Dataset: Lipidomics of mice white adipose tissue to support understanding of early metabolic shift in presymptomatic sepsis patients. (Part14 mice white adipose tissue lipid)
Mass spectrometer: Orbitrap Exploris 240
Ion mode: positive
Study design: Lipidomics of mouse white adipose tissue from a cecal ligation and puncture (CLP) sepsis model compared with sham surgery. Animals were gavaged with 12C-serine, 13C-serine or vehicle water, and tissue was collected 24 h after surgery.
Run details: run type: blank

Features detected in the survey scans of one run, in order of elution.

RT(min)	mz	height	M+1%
8.23	746.562	6.7e4	-
8.23	307.950	6.7e4	-
8.23	617.384	6.4e4	-
8.23	477.302	6.2e4	65
8.23	659.514	5.4e4	-
8.23	513.823	5.2e4	-
8.23	758.126	4.7e4	-
8.24	837.566	1.9e5	46
8.24	813.428	1.0e5	-
8.24	665.499	9.4e4	-
8.24	203.081	7.6e4	-
8.24	764.563	7.4e4	-
8.24	662.498	5.3e4	-
8.24	737.543	5.0e4	-
8.25	779.573	8.2e4	-
8.25	864.641	7.1e4	-
8.25	739.887	6.6e4	92
8.25	529.332	6.0e4	-
8.26	818.596	9.0e4	-
8.26	760.222	7.5e4	-
8.26	830.605	5.6e4	-
8.26	256.300	5.3e4	-
8.26	491.810	5.1e4	-
8.27	609.381	8.4e4	-
8.27	731.536	6.7e4	-
8.27	806.258	6.4e4	-
8.27	624.138	5.8e4	-
8.27	568.348	5.5e4	-
8.27	595.372	5.2e4	-
8.28	823.437	6.2e4	-
8.28	568.442	5.1e4	-
8.29	695.523	7.1e4	-
8.29	579.362	5.2e4	-
8.30	806.091	4.9e4	-
8.31	681.488	7.4e4	-
8.32	822.768	5.2e4	-
8.33	680.480	1.0e5	-
8.39	798.592	4.9e4	82
8.47	513.843	1.1e5	-
8.48	788.233	5.2e4	-
8.49	789.236	4.7e4	-
8.57	879.156	5.0e4	-
8.62	791.588	4.7e4	-
8.63	878.905	4.8e4	-
8.71	745.548	6.2e4	-
8.82	712.570	1.2e5	-
8.92	774.564	6.7e4	-
8.96	788.233	4.7e4	81
9.01	654.211	7.8e4	55
9.15	298.878	6.0e4	-
9.19	282.905	2.1e5	-
9.22	744.261	9.0e4	49
9.22	677.335	5.4e4	-
9.27	601.375	6.3e4	-
9.28	776.572	5.7e4	-
9.30	511.354	6.4e4	43
9.31	907.927	4.9e4	-
9.33	334.915	5.0e4	-
9.38	777.074	4.7e4	-
9.39	1194.817	6.1e4	87
9.44	834.218	9.8e4	74
9.45	820.602	4.8e4	-
9.47	922.685	4.9e4	-
9.57	818.279	2.2e5	75
9.59	357.927	7.6e4	-
9.60	690.264	1.2e5	34
9.65	788.233	2.3e5	74
9.65	741.959	5.1e4	-
9.83	759.569	8.2e4	-
9.83	778.916	6.1e4	-
9.83	473.378	5.4e4	-
9.83	289.940	5.3e4	-
9.84	469.800	7.0e4	-
9.84	776.233	6.2e4	-
9.84	791.588	5.0e4	-
9.89	749.549	4.8e4	-
10.01	720.538	6.3e4	-
10.07	662.833	4.9e4	-
10.09	753.564	5.4e4	-
10.11	834.219	2.2e5	-
10.11	836.219	1.6e5	61
10.11	937.197	6.6e4	-
10.11	847.618	4.7e4	-
10.12	779.245	5.7e4	-
10.12	731.035	5.1e4	-
10.16	951.707	4.7e4	-
10.23	745.548	5.0e4	-
10.25	956.211	5.5e4	-
10.27	835.221	1.8e5	-
10.29	637.469	5.1e4	-
10.31	898.167	6.8e4	-
10.33	695.022	5.1e4	-
10.33	681.845	4.8e4	-
10.34	817.944	6.4e4	-
10.36	764.972	5.8e4	-
10.37	759.901	5.0e4	-
10.38	791.590	5.1e4	-
10.41	745.547	5.7e4	-
10.41	818.277	4.7e4	-
10.43	638.608	5.0e4	-
10.44	951.710	5.9e4	66
10.44	839.624	5.1e4	-
10.45	798.263	5.1e4	-
10.46	817.608	4.7e4	-
10.47	527.403	4.7e4	-
10.49	798.594	5.9e4	-
10.50	701.525	8.4e4	-
10.53	609.882	7.4e4	-
10.54	669.622	6.1e4	-
10.54	753.062	5.4e4	-
10.54	966.218	5.4e4	-
10.54	745.261	5.0e4	-
10.55	1056.352	6.6e4	-
10.57	665.461	1.4e5	-
10.57	706.495	1.0e5	62
10.57	752.563	8.7e4	-
10.57	1026.320	8.2e4	94
10.57	869.146	5.7e4	-
10.57	415.042	5.4e4	-
10.57	607.458	5.1e4	-
10.57	1029.320	4.8e4	-
10.58	1054.351	7.5e4	76
10.58	801.586	4.8e4	-
10.58	662.832	4.8e4	68
10.59	668.619	1.3e5	-
10.59	757.555	6.5e4	-
10.59	731.536	5.9e4	-
10.59	760.224	5.8e4	-
10.59	425.365	5.3e4	-
10.60	701.408	1.9e5	48
10.60	1028.319	7.0e4	-
10.60	733.548	5.2e4	-
10.61	710.519	1.6e5	34
10.61	686.440	1.4e5	33
10.61	716.520	7.0e4	-
10.63	350.893	1.7e5	-
10.63	721.507	6.9e4	-
10.63	811.104	6.6e4	-
10.63	875.652	6.1e4	-
10.63	965.968	5.4e4	-
10.65	750.558	1.9e5	63
10.65	1398.990	5.1e4	91
10.66	836.958	6.1e4	-
10.67	724.535	1.2e5	-
10.67	778.583	6.3e4	-
10.67	964.710	5.4e4	-
10.67	789.577	5.0e4	-
10.69	661.495	4.8e4	-
10.71	537.535	1.1e5	-
10.71	610.625	9.3e4	-
10.74	777.575	6.0e4	-
10.76	611.628	4.9e4	-
10.78	733.547	4.7e4	-
10.79	745.548	7.0e4	-
10.82	687.507	5.8e4	-
10.82	637.468	4.9e4	-
10.82	703.508	4.7e4	-
10.86	743.544	5.9e4	-
10.90	730.533	6.4e4	-
10.97	731.535	6.1e4	-
10.97	817.608	5.1e4	-
10.98	753.062	5.4e4	-
11.01	529.332	4.7e4	-
11.02	818.593	5.7e4	-
11.04	817.943	4.8e4	-
11.09	818.277	6.0e4	-
11.12	701.192	5.6e4	-
11.12	980.479	4.8e4	-
11.13	425.915	7.5e4	-
11.13	739.887	5.3e4	-
11.17	811.603	4.9e4	-
11.20	777.234	5.1e4	-
11.22	782.581	4.7e4	-
11.25	327.008	4.7e4	-
11.26	749.548	5.5e4	-
11.26	776.574	5.5e4	-
11.31	694.522	5.3e4	-
11.32	731.535	4.7e4	-
11.34	720.537	5.8e4	-
11.44	837.291	4.7e4	-
11.52	682.180	4.7e4	-
11.66	334.915	4.7e4	-
11.77	784.574	5.7e4	-
11.80	779.249	5.7e4	-
11.85	379.014	1.5e5	-
11.91	811.605	5.0e4	-
11.99	798.595	6.2e4	-
12.11	745.548	5.3e4	-
12.18	681.845	4.8e4	-
12.19	789.576	5.0e4	-
12.26	701.193	5.0e4	-
12.29	908.238	6.7e4	81
12.33	910.238	4.8e4	-
12.34	226.891	7.5e4	-
12.34	815.596	4.9e4	-
12.34	759.902	4.9e4	-
12.46	266.928	4.8e4	-
12.47	418.880	7.6e4	-
12.47	682.180	4.7e4	-
12.55	745.548	5.2e4	-
